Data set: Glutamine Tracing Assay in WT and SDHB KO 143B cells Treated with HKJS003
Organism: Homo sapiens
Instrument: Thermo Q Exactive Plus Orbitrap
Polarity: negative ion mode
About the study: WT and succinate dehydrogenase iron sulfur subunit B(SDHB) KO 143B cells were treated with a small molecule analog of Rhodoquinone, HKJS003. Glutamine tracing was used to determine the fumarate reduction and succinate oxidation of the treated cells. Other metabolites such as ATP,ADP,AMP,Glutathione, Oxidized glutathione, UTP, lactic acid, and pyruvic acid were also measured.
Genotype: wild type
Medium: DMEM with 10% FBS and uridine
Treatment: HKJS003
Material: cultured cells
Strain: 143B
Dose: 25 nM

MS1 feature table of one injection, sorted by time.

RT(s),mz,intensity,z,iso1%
440,127.039,5.8e4,-,-
442,378.098,2.4e5,-,-
442,140.071,1.0e5,-,-
442,471.079,8.7e4,-,-
442,119.035,8.7e4,-,-
442,310.062,2.2e5,-,-
443,305.045,2.7e5,1,12
443,304.999,8.4e4,-,-
443,144.029,7.2e4,-,-
443,153.868,6.9e4,-,-
443,254.882,6.0e4,-,-
443,252.884,5.1e4,-,-
444,155.035,2.2e5,-,-
444,303.002,1.8e5,-,-
444,318.010,1.8e5,-,-
444,360.011,1.6e5,-,-
444,182.929,1.1e5,-,-
444,212.057,1.1e5,-,-
444,220.084,9.5e4,-,-
444,135.894,8.4e4,-,-
444,112.922,7.8e4,-,-
444,122.071,7.3e4,-,-
444,174.041,7.2e4,-,-
444,252.055,7.0e4,-,-
444,254.116,6.6e4,-,-
444,137.986,6.1e4,-,-
444,284.115,5.7e4,-,-
444,362.957,5.6e4,-,-
445,464.981,5.1e4,-,-
446,117.020,2.5e5,-,-
446,132.019,2.1e5,-,-
446,107.037,1.6e5,-,-
446,143.035,1.5e5,-,-
446,211.931,1.5e5,-,-
446,149.035,1.4e5,-,-
446,192.051,1.2e5,-,-
446,234.922,1.2e5,-,-
446,201.088,1.2e5,-,-
446,198.809,1.2e5,-,-
446,217.073,1.1e5,-,-
446,212.928,1.1e5,-,-
446,118.004,1.1e5,-,-
446,190.062,8.3e4,-,-
446,438.985,7.8e4,1,15
446,202.803,7.6e4,-,-
446,215.093,7.2e4,-,-
446,236.799,6.1e4,-,-
446,290.906,5.6e4,-,-
446,383.143,7.7e4,-,-
447,94.003,3.1e5,-,-
447,97.003,1.7e5,-,-
447,138.874,1.7e5,-,-
447,84.019,1.7e5,-,-
447,104.024,1.6e5,-,-
447,136.876,1.5e5,-,-
447,180.077,1.3e5,-,-
447,109.003,1.2e5,-,-
447,123.030,1.2e5,-,-
447,168.041,1.2e5,-,-
447,155.045,1.0e5,-,-
447,244.167,9.7e4,-,-
447,340.963,9.4e4,-,-
447,189.041,9.1e4,-,-
447,94.040,8.7e4,-,-
447,289.909,7.5e4,-,-
447,84.027,7.5e4,-,-
448,302.990,8.0e4,-,-
449,329.923,2.2e5,-,-
449,114.030,2.0e5,-,-
449,178.858,1.7e5,-,-
449,145.061,1.4e5,-,-
449,270.798,1.4e5,-,-
449,266.804,1.3e5,-,-
449,174.860,1.3e5,-,-
449,338.966,1.2e5,-,-
449,116.003,1.1e5,-,-
449,146.862,1.0e5,-,-
449,337.899,9.0e4,-,-
449,118.000,8.2e4,-,-
449,284.775,7.2e4,-,-
449,74.961,7.2e4,-,-
449,225.054,7.0e4,-,-
449,253.093,5.8e4,-,-
449,230.801,5.2e4,-,-
450,152.883,2.2e5,-,-
450,150.886,2.1e5,-,-
450,406.903,1.7e5,1,24
450,193.013,1.4e5,-,-
450,335.903,1.0e5,-,-
450,154.880,8.1e4,-,-
450,232.094,6.4e4,-,-
452,144.865,1.2e5,-,-
452,286.049,1.1e5,-,-
452,380.906,9.9e4,1,23
452,389.020,9.9e4,-,-
452,123.044,8.3e4,-,-
452,219.052,7.9e4,-,-
452,178.073,6.8e4,-,-
452,371.137,5.7e4,-,-
452,278.929,5.7e4,-,-
452,304.016,5.6e4,-,-
452,364.024,5.3e4,-,-
453,174.946,1.2e5,-,-
453,227.070,1.1e5,-,-
453,267.035,1.1e5,-,-
453,132.945,1.0e5,-,-
453,251.945,9.2e4,-,-
453,277.932,8.4e4,-,-
453,257.080,7.0e4,-,-
453,441.001,6.5e4,1,20
453,242.962,5.7e4,-,-
453,280.132,5.3e4,-,-
455,363.023,2.9e5,-,-
455,180.859,2.5e5,-,-
455,146.866,2.2e5,-,-
455,152.072,1.9e5,-,-
455,144.869,1.9e5,-,-
455,233.924,1.8e5,-,-
455,310.903,1.8e5,1,15
455,169.833,1.5e5,-,-
455,159.905,1.5e5,-,-
455,177.859,1.4e5,-,-
455,292.892,1.4e5,-,-
455,346.879,1.1e5,-,-
455,370.869,9.6e4,1,23
455,366.886,9.5e4,-,-
455,315.905,8.4e4,-,-
455,70.945,7.7e4,-,-
455,192.889,7.6e4,-,-
455,288.878,7.2e4,-,-
455,320.093,6.8e4,-,-
455,370.012,5.7e4,-,-
456,197.957,3.3e5,-,-
456,134.883,2.9e5,-,-
456,78.958,2.8e5,-,-
456,169.097,2.7e5,-,-
456,306.077,2.5e5,-,-
456,346.891,2.3e5,1,14
456,257.925,2.2e5,-,-
456,248.054,2.0e5,-,-
456,108.901,1.8e5,-,-
456,234.931,1.6e5,-,-
456,254.939,1.6e5,-,-
456,115.014,1.6e5,-,-
456,286.881,1.1e5,-,-
456,79.029,1.1e5,-,-
456,110.898,1.1e5,-,-
456,348.088,9.9e4,-,-
456,127.075,8.9e4,-,-
456,362.027,8.3e4,-,-
456,328.925,8.1e4,-,-
456,229.050,8.0e4,-,-
456,396.866,7.4e4,-,-
456,253.942,7.3e4,-,-
456,302.928,7.2e4,-,-
456,286.772,6.6e4,-,-
456,241.121,5.5e4,-,-
456,371.009,8.6e4,-,-
457,252.942,3.3e5,-,-
457,311.912,2.7e5,-,-
457,313.909,2.6e5,-,-
457,364.890,1.9e5,-,-
457,268.801,1.9e5,-,-
457,161.056,1.8e5,-,-
457,259.921,1.6e5,-,-
457,112.998,1.4e5,-,-
457,134.864,1.3e5,-,-
457,275.936,1.3e5,-,-
457,311.094,1.1e5,-,-
457,209.094,8.6e4,-,-
457,440.873,7.9e4,-,-
457,369.129,7.7e4,-,-
457,312.091,7.7e4,-,-
457,260.918,7.7e4,-,-
457,236.928,7.4e4,-,-
457,146.863,7.1e4,-,-
457,338.895,7.0e4,-,-
457,333.916,6.8e4,-,-
457,356.916,6.3e4,-,-
457,272.795,6.3e4,-,-
457,247.061,5.4e4,-,-
457,282.778,5.4e4,-,-
457,311.042,5.0e4,-,-
457,388.023,4.9e4,-,-
458,286.049,1.0e5,-,-
459,326.065,2.5e5,1,10
459,239.105,2.0e5,-,-
459,107.037,1.8e5,-,-
459,250.094,1.7e5,1,9
459,135.030,1.5e5,-,-
459,154.947,1.3e5,-,-
459,167.057,1.2e5,-,-
459,110.925,1.1e5,-,-
459,247.041,1.1e5,-,-
459,234.100,8.5e4,-,-
459,221.068,8.2e4,-,-
459,236.078,7.5e4,-,-
459,273.111,5.9e4,-,-
459,311.103,5.9e4,-,-
459,307.073,5.7e4,-,-
